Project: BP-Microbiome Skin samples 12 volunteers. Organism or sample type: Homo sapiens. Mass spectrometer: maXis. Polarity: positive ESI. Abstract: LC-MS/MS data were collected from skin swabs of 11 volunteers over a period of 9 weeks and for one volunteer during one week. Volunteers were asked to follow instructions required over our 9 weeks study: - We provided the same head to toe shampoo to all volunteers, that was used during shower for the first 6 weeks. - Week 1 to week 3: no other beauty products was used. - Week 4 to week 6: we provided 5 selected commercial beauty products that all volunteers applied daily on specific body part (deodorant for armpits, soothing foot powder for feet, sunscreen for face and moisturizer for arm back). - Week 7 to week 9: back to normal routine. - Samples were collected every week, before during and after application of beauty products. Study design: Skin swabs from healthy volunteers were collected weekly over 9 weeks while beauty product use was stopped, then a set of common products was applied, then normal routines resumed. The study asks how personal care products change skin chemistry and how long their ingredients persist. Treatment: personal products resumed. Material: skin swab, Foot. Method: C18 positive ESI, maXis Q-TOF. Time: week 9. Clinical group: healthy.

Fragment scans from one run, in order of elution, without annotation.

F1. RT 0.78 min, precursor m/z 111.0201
99.5310(9999)
98.5115(9081)
99.0081(4475)
90.5242(4343)
89.5735(1645)
79.5828(1119)
111.0184(856)

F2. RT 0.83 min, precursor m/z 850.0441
808.0028(9999)
850.0322(2218)
563.9835(1535)
248.9162(1450)
555.9138(1300)
572.8202(1279)
324.9279(1258)
722.9226(1258)
175.9884(1215)
236.9551(1194)
563.9419(1194)
777.9645(1130)
523.9568(1109)
648.9503(1109)

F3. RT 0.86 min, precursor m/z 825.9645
825.9650(9999)
511.9676(1795)
469.9161(1770)
695.9360(1770)
184.0186(1582)
263.8971(1555)
295.1316(1501)
714.5552(1501)
823.9984(1501)
411.9422(1474)
671.9079(1394)
584.1469(1367)
601.9429(1367)
341.1539(1340)

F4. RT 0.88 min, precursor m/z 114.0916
114.0921(9999)
113.9617(5078)
114.0635(3537)

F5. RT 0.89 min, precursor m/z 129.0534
110.0204(9999)
84.0453(8710)
117.0058(4677)

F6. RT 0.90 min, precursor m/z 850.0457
808.0011(9999)
175.9857(3120)
339.0020(2905)
483.9391(2693)
523.9431(2607)
387.7878(2478)
850.0514(2478)
299.9218(2435)
329.9422(2435)
277.9581(2392)
500.9934(2392)
386.8371(2264)
230.9288(2179)
847.9601(2179)

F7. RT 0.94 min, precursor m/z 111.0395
97.0301(9999)
87.0042(5336)
90.9465(4436)
96.0106(4060)
93.0458(3984)
100.0871(3532)
104.0130(752)

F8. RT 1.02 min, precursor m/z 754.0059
711.9556(9999)
563.9802(6464)
713.9473(5600)
253.1061(4533)
581.9291(4333)
603.5820(4333)
231.0889(4067)
678.7993(4067)
513.5070(3999)
579.9423(3798)
712.9529(3798)
750.9234(3733)
416.7412(3466)
492.0985(3466)

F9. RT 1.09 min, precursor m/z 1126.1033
205.0999(9999)
922.0087(6469)
188.0695(5751)
321.9355(5424)
633.9519(4182)
789.9566(3725)
361.1336(3659)
478.9015(3659)
678.9616(3659)
206.0971(3464)
864.4744(3137)
171.0628(3071)
590.9991(2353)
621.7731(2353)

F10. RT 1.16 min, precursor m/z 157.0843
157.0828(9999)
116.9457(3310)
102.9674(2467)
95.9678(2402)

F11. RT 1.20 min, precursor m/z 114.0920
114.0904(9999)

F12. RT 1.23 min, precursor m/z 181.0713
181.0741(9999)
124.0545(3193)
162.0026(2983)
143.9629(2771)
159.9719(2771)
127.0325(2106)
163.9415(1965)
147.0442(1894)
113.9659(1754)
158.9731(1544)
130.9610(1333)
97.9664(1299)
141.9615(1228)
123.0822(1158)

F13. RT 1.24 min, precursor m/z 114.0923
114.0922(9999)
85.0617(1921)

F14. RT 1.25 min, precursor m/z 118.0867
118.0861(9999)
95.0721(183)

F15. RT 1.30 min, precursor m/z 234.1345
217.1039(9999)
171.1018(5742)
113.0573(4721)
153.0858(3703)
207.0474(3056)
182.1545(2593)
232.1690(555)

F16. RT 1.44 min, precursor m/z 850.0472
808.0013(9999)
245.9456(4841)
675.9591(3491)
248.9173(2898)
810.5524(2817)
850.0463(2817)
413.2667(2580)
411.9359(2380)
756.3318(2341)
475.0244(2262)
227.9297(2142)
420.1042(1944)
471.9575(1786)
516.9681(1786)

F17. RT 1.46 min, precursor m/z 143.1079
143.1088(9999)
125.0940(6601)
107.0869(3774)
84.9623(3523)
98.1022(3081)
85.0635(2829)
118.9665(2326)

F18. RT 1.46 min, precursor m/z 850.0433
807.9910(9999)
809.0006(3574)
227.9268(2724)
236.9918(2639)
237.9415(2639)
307.9866(2553)
355.0246(2510)
391.9682(2297)
702.5172(2213)
847.9430(2213)
339.9361(2127)
230.9258(2085)
359.9484(2042)
784.3151(2042)

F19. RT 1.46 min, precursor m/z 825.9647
825.9650(9999)
652.4746(2815)
486.0757(2491)
433.0247(2274)
263.8996(2165)
254.9724(2093)
265.9084(2058)
447.9229(2021)
196.9448(1986)
614.0692(1986)
582.0493(1913)
622.0209(1769)
245.9467(1733)
673.9088(1733)

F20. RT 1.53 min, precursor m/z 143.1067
143.1084(9999)
85.0672(4697)
102.0336(3081)
107.0854(2981)
125.0928(2827)
97.1026(2676)
111.0393(2676)
116.0509(2676)
78.9615(2374)
125.9839(1717)

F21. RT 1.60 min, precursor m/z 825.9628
825.9661(9999)
263.9055(4921)
703.1967(3403)
355.9277(3298)
476.7979(3193)
582.9395(3142)
511.9045(3037)
490.5386(2932)
749.9757(2932)
309.8978(2878)
431.1278(2878)
545.9424(2776)
643.1039(2722)
188.9674(2671)

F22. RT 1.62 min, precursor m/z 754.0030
711.9606(9999)
713.9533(8544)
754.0045(4870)
576.9048(4699)
596.0066(4699)
559.9378(4614)
447.9228(4187)
246.0994(3930)
388.0893(3845)
455.0486(3759)
507.0631(3759)
249.0616(3503)
487.9401(3418)
317.9423(3247)

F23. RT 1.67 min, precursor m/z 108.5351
98.5135(9999)
87.0051(5117)

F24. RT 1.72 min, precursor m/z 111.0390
97.0261(9999)
89.0230(8998)
99.0131(8998)
95.0527(8715)
100.0313(7284)
88.0037(3427)

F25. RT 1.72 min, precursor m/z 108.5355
98.5110(9999)
97.5163(4919)

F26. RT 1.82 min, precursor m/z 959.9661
959.9587(9999)
957.9894(5209)
233.0815(4306)
570.2535(4306)
248.9987(3889)
213.1240(3750)
291.0916(3750)
478.0923(3681)
759.2974(3681)
628.9860(3542)
751.9423(3056)
958.2121(3056)
500.9977(2846)
735.1870(2778)

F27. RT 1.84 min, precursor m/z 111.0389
99.0108(9999)
87.0037(9218)
99.9458(8959)
96.0144(6493)
106.0338(5585)
99.8902(4804)
102.0315(4155)

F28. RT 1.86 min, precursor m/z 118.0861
118.0858(9999)
98.9606(2173)

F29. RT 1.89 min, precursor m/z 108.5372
98.5122(9999)
97.5138(3681)
100.8103(742)

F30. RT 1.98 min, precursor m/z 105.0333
105.0344(9999)
91.7673(337)

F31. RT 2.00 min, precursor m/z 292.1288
139.0387(9999)
157.0588(4609)
169.0510(4326)
114.0932(4255)
224.0208(4113)
251.0135(4113)
114.0571(3972)
188.0654(3901)
275.2535(3901)
132.0826(3618)
221.1190(3618)
123.0422(3545)
175.1085(3403)
273.0810(3403)

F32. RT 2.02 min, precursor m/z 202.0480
183.0974(9999)
162.0583(6429)
97.0614(5614)
116.0016(5614)
159.9722(5411)
90.9502(4796)
151.9980(4490)
177.9771(4184)
192.9920(1735)

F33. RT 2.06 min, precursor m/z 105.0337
105.0338(9999)
104.0717(3293)
104.1062(2341)
105.0536(2262)
104.0514(2024)
105.1167(873)

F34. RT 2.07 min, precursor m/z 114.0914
114.0933(9999)

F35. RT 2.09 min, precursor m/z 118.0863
118.0842(9999)
99.0041(2768)
97.9880(1922)
102.0556(1808)

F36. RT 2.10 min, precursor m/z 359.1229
163.0790(9999)
180.0674(6772)
105.0334(6489)
241.0839(3015)
107.0413(2481)
140.0683(2340)
355.2004(2234)
211.1002(2092)
247.1389(2021)
261.1194(1950)
181.1069(1915)
321.1261(1915)
326.9554(1880)
223.0935(1701)

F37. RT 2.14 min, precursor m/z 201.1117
183.1028(9999)
175.1533(6142)
186.1171(5615)
169.0355(5439)
109.0997(5263)
180.0650(5175)
173.1412(5000)
161.0930(4912)
99.0397(4736)
118.9600(4736)
100.0850(4560)
116.9800(4472)
112.9284(4035)
132.0096(3947)

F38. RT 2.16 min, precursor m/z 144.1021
144.1035(9999)
84.9608(6049)
116.0680(5209)
126.9989(4201)

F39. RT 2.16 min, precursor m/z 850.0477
808.0068(9999)
850.0468(5053)
227.9356(4355)
302.9382(3493)
705.6765(3493)
808.1089(3440)
449.9739(3278)
471.9659(3225)
696.5912(3225)
352.0677(3171)
576.6611(2903)
607.0397(2903)
228.9332(2849)
232.9298(2849)

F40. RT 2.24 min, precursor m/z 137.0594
137.0601(9999)
79.0198(5820)
94.0404(4099)
86.0970(3606)
84.9590(3525)

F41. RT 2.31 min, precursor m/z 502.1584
502.1623(9999)
359.3978(4375)
340.1266(4249)
257.1195(4126)
500.2195(4001)
185.0474(3938)
127.0504(3875)
219.1414(3812)
298.0931(3812)
120.0771(3564)
358.1063(3564)
410.6520(3564)
291.1901(3501)
338.0985(3439)

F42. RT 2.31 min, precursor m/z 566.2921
566.2979(9999)
240.0435(4865)
403.2398(4594)
452.7531(4460)
113.0700(4121)
239.1757(4121)
384.1907(4121)
337.1087(4055)
424.6800(3986)
121.0878(3852)
219.0090(3715)
362.0899(3715)
337.1744(3647)
211.1032(3581)

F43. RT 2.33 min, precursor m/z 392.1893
213.1222(9999)
221.0939(9853)
121.0856(9560)
188.0763(8676)
390.2265(8529)
107.0475(8383)
225.1322(7939)
307.1533(7939)
149.0203(7792)
231.1312(7646)
279.1326(7646)
255.1311(7499)
262.1198(7499)
295.1384(7499)

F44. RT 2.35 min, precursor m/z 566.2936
566.2918(9999)
403.2290(2373)
215.1486(2270)
206.1016(1786)
240.1567(1734)
385.2238(1734)
185.0825(1709)
211.1098(1658)
518.1391(1582)
197.0814(1531)
445.0997(1505)
564.1263(1505)
257.1003(1402)
407.1546(1402)

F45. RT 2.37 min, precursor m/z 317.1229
227.0914(9999)
167.0692(9906)
300.1566(6908)
111.0832(6635)
299.1819(6454)
201.1237(6362)
205.0470(6362)
197.0807(6088)
125.0706(5908)
289.1041(5908)
165.0659(5727)
129.1044(5634)
86.0970(5546)
203.1385(5546)

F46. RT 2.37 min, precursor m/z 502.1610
502.1683(9999)
181.0560(4238)
491.2167(3842)
257.1194(3597)
460.5351(3497)
153.1004(3448)
309.0793(3203)
336.9771(3203)
239.0926(3103)
359.2695(3005)
242.1237(2956)
256.9887(2956)
381.1728(2956)
274.0806(2858)

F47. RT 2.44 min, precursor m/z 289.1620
289.1633(9999)
127.0594(3698)
199.0567(3562)
259.0837(3288)
227.1364(2693)
271.1923(2693)
131.0521(2649)
163.1154(2649)
166.0610(2602)
227.0482(2602)
232.9876(2602)
273.2357(2556)
267.1189(2466)
112.0808(2420)

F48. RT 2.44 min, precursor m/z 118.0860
118.0878(9999)
100.9581(2214)
111.6539(1500)

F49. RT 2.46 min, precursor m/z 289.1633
289.1635(9999)
200.1014(2820)
156.0764(2644)
175.1718(2644)
235.1317(2644)
131.0316(2600)
167.1078(2467)
101.8950(2335)
215.0875(2335)
184.1076(2291)
177.0766(2158)
272.7561(2158)
284.0697(2114)
220.9313(1982)

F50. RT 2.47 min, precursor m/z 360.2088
163.0776(9999)
325.1769(5463)
353.0458(3552)
134.1078(3388)
297.1637(3169)
342.2130(3059)
237.1356(3005)
182.0552(2842)
307.0976(2842)
341.2273(2732)
140.0472(2622)
313.0378(2568)
341.1576(2568)
342.1935(2568)

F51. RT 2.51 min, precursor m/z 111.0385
87.0068(9999)
99.0132(7050)
96.0106(4748)
97.0301(4316)
92.0685(3237)
93.1129(2446)
99.9022(2374)

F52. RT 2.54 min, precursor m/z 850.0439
807.9946(9999)
809.0038(3098)
391.9287(2788)
850.0364(2534)
515.0894(1719)
265.1323(1691)
598.1730(1691)
295.1384(1633)
470.8524(1633)
248.9212(1577)
265.0564(1577)
398.2430(1577)
803.8481(1577)
196.0781(1521)

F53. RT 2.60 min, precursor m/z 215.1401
172.1353(9999)
197.1271(8321)
155.1107(6719)
137.9541(4808)
137.0951(4732)
155.0696(4428)
171.1016(3816)
191.0334(3739)
154.1231(3206)
173.1181(3206)
199.1070(2672)
138.1012(2519)
213.1210(2519)
172.1642(2442)

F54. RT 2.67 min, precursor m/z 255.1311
195.0977(9999)
125.1018(3139)
219.1444(2685)
237.1468(2685)
240.0989(2685)
255.1345(2685)
236.1356(2519)
221.1471(2479)
185.0934(2438)
196.1338(2107)
239.1511(2107)
120.0814(2025)
239.0958(2025)
107.0846(1777)

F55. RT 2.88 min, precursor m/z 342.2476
163.0758(9999)
325.2223(8852)
181.0487(7211)
242.2075(6801)
132.1009(6723)
117.0683(5410)
191.1298(5410)
199.0624(5410)
133.0935(5327)
174.1473(5000)
131.0703(4917)
171.0680(4917)
181.1258(4917)
213.1648(4917)

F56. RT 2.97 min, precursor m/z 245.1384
245.1353(9999)
153.0563(3159)
101.0580(2971)
139.1125(2829)
139.0726(2688)
203.0339(2688)
171.1031(2452)
211.1273(2452)
135.0742(2406)
173.0995(2406)
209.1495(2358)
95.0876(2217)
193.1607(2123)
197.0899(2075)

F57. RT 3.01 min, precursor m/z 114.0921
114.0931(9999)
99.5310(2946)
85.0690(2196)

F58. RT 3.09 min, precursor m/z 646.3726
646.3640(9999)
443.2589(3586)
247.1141(3081)
279.1958(3037)
145.0551(2868)
356.2430(2785)
456.7635(2785)
550.2429(2785)
285.1564(2741)
365.0428(2741)
518.2979(2700)
193.0750(2658)
370.2303(2573)
135.8817(2531)

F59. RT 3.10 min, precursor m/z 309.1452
309.1472(9999)
191.0666(3742)
229.0717(3625)
287.0832(3625)
184.0753(3332)
295.1146(3156)
292.1408(3042)
107.0476(2983)
247.1453(2866)
222.0646(2749)
307.1499(2632)
179.0476(2573)
307.1255(2573)
236.1326(2456)

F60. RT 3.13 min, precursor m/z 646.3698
343.1656(9999)
201.1236(9148)
284.1906(8825)
256.1261(7445)
344.1532(7339)
314.0977(6805)
456.2922(6594)
312.1594(6488)
471.0858(6488)
188.0887(6382)
319.1950(6382)
139.0727(6276)
249.0963(6276)
289.1416(6276)

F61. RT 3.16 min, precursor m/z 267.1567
267.1532(9999)
209.1210(6142)
125.0662(3000)
230.1530(2392)
157.0739(2142)
251.1711(2071)
100.0413(1964)
251.0955(1964)
209.0833(1893)
123.0778(1857)
250.2048(1857)
149.1004(1821)
239.0865(1821)
148.1165(1786)

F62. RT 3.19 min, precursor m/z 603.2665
415.1646(9999)
227.0588(4462)
263.0799(2810)
351.1696(2025)
161.0755(1817)
211.0975(1817)
319.1736(1528)
247.0953(1405)
265.0695(1405)
295.1215(1405)
245.0652(1384)
206.0818(1343)
433.1722(1343)
210.0878(1322)

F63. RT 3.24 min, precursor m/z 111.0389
98.5132(9999)
99.0140(8871)
99.5325(6318)
90.5280(5561)
107.5170(5112)
91.0242(4436)
88.0223(1955)
99.7651(1428)
98.6128(451)

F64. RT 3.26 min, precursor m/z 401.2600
384.7464(9999)
367.2011(9906)
220.0892(6240)
102.0657(5869)
177.1126(5688)
388.9944(5595)
265.1633(5322)
354.2533(5322)
133.0807(5229)
341.2053(5229)
384.2219(5136)
151.1073(5043)
195.1036(5043)
344.7137(5043)

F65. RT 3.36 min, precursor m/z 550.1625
550.1699(9999)
220.0311(7167)
337.1066(6773)
203.0593(5749)
525.7693(5355)
382.1129(5277)
138.0640(4961)
352.2208(4961)
526.9962(4961)
161.0956(4802)
191.0885(4725)
235.0921(4725)
186.1334(4648)
202.0097(4648)

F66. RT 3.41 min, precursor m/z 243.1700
200.1664(9999)
182.1551(5165)
243.1705(4880)
209.1265(3015)
183.1593(2871)
207.1390(2871)
218.0863(2776)
201.1690(2678)
133.1037(2632)
187.1383(2632)
227.1277(2536)
177.0555(2488)
209.1495(2488)
200.1942(2440)

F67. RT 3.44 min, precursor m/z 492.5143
86.0952(9999)
279.1373(9726)
132.1027(9364)
133.1104(7001)
386.2583(6908)
186.1306(6728)
440.2562(6362)
475.1713(6274)
480.7864(5727)
151.0436(5546)
297.1524(5454)
315.1620(5361)
378.2249(5361)
490.2477(5361)

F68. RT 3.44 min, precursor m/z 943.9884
943.9951(9999)
594.0761(3586)
599.2621(3542)
327.1386(3093)
941.1992(2734)
462.1319(2690)
392.0701(2646)
697.8874(2556)
308.0596(2512)
331.1165(2512)
516.1543(2512)
402.2675(2466)
243.1083(2422)
273.1368(2422)

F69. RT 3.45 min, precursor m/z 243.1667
200.1660(9999)
227.1271(5034)
143.0721(4128)
203.1073(3806)
218.0714(3676)
182.1546(3547)
127.0840(3484)
181.0800(3420)
191.1461(3291)
183.0946(3095)
191.1131(3095)
189.1094(2580)
153.1275(2517)
101.0559(2323)

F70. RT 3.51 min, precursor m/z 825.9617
825.9659(9999)
579.9357(8925)
417.1633(6943)
280.1631(5786)
407.2469(5703)
245.8981(5288)
443.1726(5288)
215.0612(5122)
267.0992(5039)
315.8896(5039)
409.0662(4958)
465.9777(4628)
424.2539(4545)
439.1476(4545)

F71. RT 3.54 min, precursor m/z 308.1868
308.1872(9999)
165.0898(3510)
243.1703(3510)
121.1030(3403)
145.1028(3403)
204.1200(3352)
99.0456(3191)
123.0468(3191)
178.0805(3191)
209.1493(3032)
291.0814(3032)
158.0969(2925)
212.8715(2925)
306.1366(2925)

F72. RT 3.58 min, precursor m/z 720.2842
181.0491(9999)
325.0898(3772)
199.0679(3215)
343.1059(2602)
119.8723(2368)
388.2066(2251)
426.1313(2164)
718.6399(2018)
332.1600(1988)
201.0642(1959)
615.4093(1930)
338.2227(1871)
718.1569(1871)
163.0772(1842)

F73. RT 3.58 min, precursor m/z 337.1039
335.1811(9999)
149.0648(6917)
210.1222(6418)
101.0603(5417)
282.1697(5417)
279.1923(5335)
321.3113(4916)
115.0401(4582)
133.0669(4582)
163.1127(4333)
239.1079(4333)
280.1597(4333)
170.1565(4084)
239.0311(3916)

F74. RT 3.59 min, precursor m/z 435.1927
435.1891(9999)
417.1763(7188)
133.0623(5334)
406.7616(5187)
251.1364(4963)
318.1655(4889)
227.1290(4815)
415.2855(4815)
415.6907(4668)
390.4227(4595)
400.9410(4370)
269.1532(4297)
190.1333(4223)
303.1112(4076)

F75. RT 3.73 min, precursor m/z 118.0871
118.0870(9999)
102.0556(1976)

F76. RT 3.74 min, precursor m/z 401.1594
217.0825(9999)
401.1635(9877)
368.1254(6967)
167.0730(6664)
383.1522(6664)
384.1662(6240)
315.0885(5092)
89.0718(4484)
330.1044(4484)
133.0875(4243)
164.1146(4121)
269.0912(3999)
155.1266(3879)
351.1401(3879)

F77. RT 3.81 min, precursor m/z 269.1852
269.1840(9999)
207.1893(9345)
233.1660(5073)
251.1810(4624)
208.1892(4521)
97.0428(3115)
149.0566(2964)
226.1802(2863)
85.0634(2763)
122.1049(2663)
197.1511(2663)
232.9267(2612)
181.0587(2563)
205.1765(2462)

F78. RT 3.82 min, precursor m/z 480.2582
102.0656(9999)
107.0466(8529)
283.1652(6396)
388.1713(5737)
243.1476(5439)
169.0897(5366)
350.1790(5073)
155.0944(4926)
148.0850(4853)
102.0837(4780)
145.0430(4631)
284.1165(4558)
175.1296(4484)
274.1892(4265)

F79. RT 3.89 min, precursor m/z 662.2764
209.0816(9999)
167.0678(5439)
210.0838(3903)
591.6804(3684)
417.1508(3464)
565.9938(3027)
192.0763(2983)
307.2125(2939)
129.9008(2851)
359.1473(2807)
515.5090(2807)
229.0896(2763)
397.2794(2763)
191.0766(2676)

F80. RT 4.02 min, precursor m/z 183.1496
165.0896(9999)
156.1466(7480)
159.9709(6342)
84.9620(5771)
167.0719(4472)
157.0714(4389)
141.9545(4065)
143.9654(3496)
165.1324(3415)
177.9772(3252)
147.0901(2439)
143.0176(1138)

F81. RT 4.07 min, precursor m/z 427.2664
427.2669(9999)
209.1237(4753)
207.1505(3960)
227.1112(3862)
297.1809(3762)
181.0963(3266)
81.0634(3117)
195.0995(2971)
109.0624(2920)
201.1659(2920)
231.1192(2871)
391.2209(2871)
133.1014(2773)
151.0374(2773)

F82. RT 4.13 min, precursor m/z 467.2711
467.2708(9999)
121.0375(6108)
156.0963(4270)
275.2075(4270)
153.0907(3891)
189.0221(3459)
219.1385(3459)
303.2014(3242)
127.0706(3188)
123.0800(3134)
414.2290(3027)
247.1546(2973)
351.1024(2863)
449.2580(2810)

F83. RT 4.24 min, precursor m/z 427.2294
427.2303(9999)
393.2273(8276)
200.1548(4277)
413.2019(4111)
114.0913(3554)
149.0931(3554)
295.1965(3501)
349.1273(3501)
175.0403(3444)
259.0612(3444)
241.1442(3388)
117.0919(3278)
398.2152(3278)
195.0939(3222)

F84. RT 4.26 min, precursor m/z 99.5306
97.0301(9999)
91.0299(9516)
88.0261(6503)
97.0927(1205)

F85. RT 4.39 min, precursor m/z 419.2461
161.1032(9999)
135.0187(9705)
137.0977(9417)
167.0950(8985)
211.0831(8985)
319.0884(8985)
399.1323(8985)
187.0758(8841)
372.2566(8690)
306.2135(8546)
417.2868(8546)
339.2328(8402)
367.2300(8402)
401.1722(8402)

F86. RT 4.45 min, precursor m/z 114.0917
114.0911(9999)
88.9273(1283)

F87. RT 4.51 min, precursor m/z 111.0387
96.0086(9999)
87.0014(7953)
99.9458(5781)
99.0100(1326)

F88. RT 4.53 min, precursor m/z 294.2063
277.2128(9999)
227.0211(5478)
107.0537(5302)
150.0875(4956)
157.0464(4870)
203.1414(4782)
279.0295(4694)
145.1005(4348)
275.2568(4260)
276.2570(4174)
274.9370(3825)
249.1870(3652)
275.1974(3652)
279.1723(3564)

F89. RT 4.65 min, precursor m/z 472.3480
472.3488(9999)
455.3190(6840)
89.0615(6064)
470.2384(5390)
217.1829(4714)
351.1730(4560)
456.3280(3833)
374.1957(3730)
439.2530(3679)
378.2946(3420)
239.1557(3366)
271.1267(3366)
411.2523(3161)
133.0898(3108)

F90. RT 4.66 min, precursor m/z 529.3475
529.3438(9999)
143.1055(5541)
230.2283(5034)
257.0971(4714)
168.0702(4394)
149.1343(4331)
284.1165(4331)
313.1221(4140)
205.1210(4077)
507.4926(3884)
478.3140(3820)
153.0956(3757)
165.0889(3757)
197.1344(3693)

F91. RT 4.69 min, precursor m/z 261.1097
113.0594(9999)
247.2233(8846)
241.1133(8593)
207.0331(8204)
124.0323(6924)
188.1294(6539)
208.9108(6283)
203.0507(6027)
231.1221(6027)
187.0213(5129)
185.1529(5000)
149.0931(4873)
114.8377(770)
